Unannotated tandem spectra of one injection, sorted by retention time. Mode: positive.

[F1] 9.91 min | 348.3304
strong (>30%): 348.3252
medium (5-30%): 95.0860 109.1011 123.1302 137.1323 149.0934 161.1327 163.1470 164.1101 170.1567 177.1629 184.1673 185.1727 196.1715 198.1859 210.1862 212.2014 224.1988 226.2152 240.2342 243.2103 250.2277 252.2337 254.2509 261.2223 266.2491 278.2490 292.2643

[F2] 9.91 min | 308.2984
strong (>30%): 308.2951
medium (5-30%): 95.0852 109.1029 114.0922 137.1264 142.1212 149.1322 226.2129 238.2162 245.2247 258.1833 306.1994

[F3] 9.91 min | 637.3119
strong (>30%): 393.0866 637.3061
medium (5-30%): 147.1152 203.1428 218.0644 239.0499 262.2480 273.1861 285.1442 317.3057 320.2879 332.1588 337.0239 347.1931 357.2049 393.1340 394.0841 433.2027 469.1231 477.7084 495.2671 525.1804 581.2411 582.2399 617.2242 634.5106 635.3849 635.4330

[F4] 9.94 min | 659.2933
strong (>30%): 339.2860 340.2905
medium (5-30%): 135.0848 151.1461 159.1186 178.0793 187.1437 221.1469 263.9545 323.1232 327.2781 329.1802 332.2913 336.2729 336.7864 338.7736 341.2869 343.7731 345.2060 346.2664 351.1733 351.2227 400.3068 403.1402 494.9442 656.4467 657.3968
weak (<5%): 657.4542

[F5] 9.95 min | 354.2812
strong (>30%): 354.2780
medium (5-30%): 93.0716 99.0254 105.0708 109.1017 272.1562 279.1595 285.1157 292.1366 294.2411 313.2885 331.3030 335.2955 352.1148
weak (<5%): 111.0811 135.1131 215.0939 253.1063 269.1417 352.1645

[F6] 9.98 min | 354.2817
strong (>30%): 354.2770
medium (5-30%): 101.0424 120.0817 123.1160 239.0918 336.2729 352.2720
weak (<5%): 109.1005 211.0649 225.0850 253.1050 331.3043 351.2696 352.1132

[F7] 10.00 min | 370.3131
strong (>30%): 370.3099
medium (5-30%): 97.0660 105.0703 119.0851 204.1361 218.1529 246.1952 368.2083
weak (<5%): 122.0964 161.1323 264.2309 269.1284 287.1354 352.2172

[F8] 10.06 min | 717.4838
strong (>30%): 147.1156 184.0694 185.1517 244.1460 319.2271 354.1252 363.2814 368.2915 371.2224 378.2735 380.2909 388.2170 713.5472 715.4531 715.5189

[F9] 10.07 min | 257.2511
strong (>30%): 257.2486
medium (5-30%): 94.0718 103.0719 135.1185 145.1228 157.1010 177.1682 178.1665 187.1756 195.1760 217.8471 232.1435 239.0607
weak (<5%): 111.0785 117.0885 123.1197 125.0984 131.1061 159.1382 163.1491 173.1586 181.1560 201.2011 215.1942 238.2285 255.1854

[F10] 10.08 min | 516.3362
strong (>30%): 516.3287
medium (5-30%): 165.0538 171.1180 202.1222 220.1326 239.2311 248.1253 257.2483 275.2542 344.1833
weak (<5%): 124.1560 159.1165 160.1266 174.1256 211.1388 230.1185 240.2387 249.1288 266.1409 288.1152 322.1981 348.1677 384.6960 395.7589 404.1960 433.2516 457.3095 514.2861

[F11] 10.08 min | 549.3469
strong (>30%): 549.3395
medium (5-30%): 145.0999 161.0692 163.0770 217.1224 225.1656 276.1560 291.1207 310.2533 376.2703 378.2160 489.3164 546.3835 547.2238 547.3417
weak (<5%): 149.0946 195.1152 207.0664 223.1263 260.1438 265.0656 322.1772 377.1909 383.1706 507.3335 513.2211 546.3009 547.4706

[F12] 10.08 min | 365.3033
strong (>30%): 363.2711
medium (5-30%): 103.0586 111.1142 124.0709 133.0521 137.1319 163.1491 174.9532 186.1108 189.1634 265.1039 313.2794 315.3015 321.1570 349.3466 363.1754

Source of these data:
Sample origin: Cyanobacteria
Acquired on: maXis
Study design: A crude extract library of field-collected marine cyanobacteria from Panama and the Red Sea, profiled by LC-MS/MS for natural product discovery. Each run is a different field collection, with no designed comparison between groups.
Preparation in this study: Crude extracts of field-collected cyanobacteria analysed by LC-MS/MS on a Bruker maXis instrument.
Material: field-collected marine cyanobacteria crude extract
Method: maXis LC-MS/MS
Data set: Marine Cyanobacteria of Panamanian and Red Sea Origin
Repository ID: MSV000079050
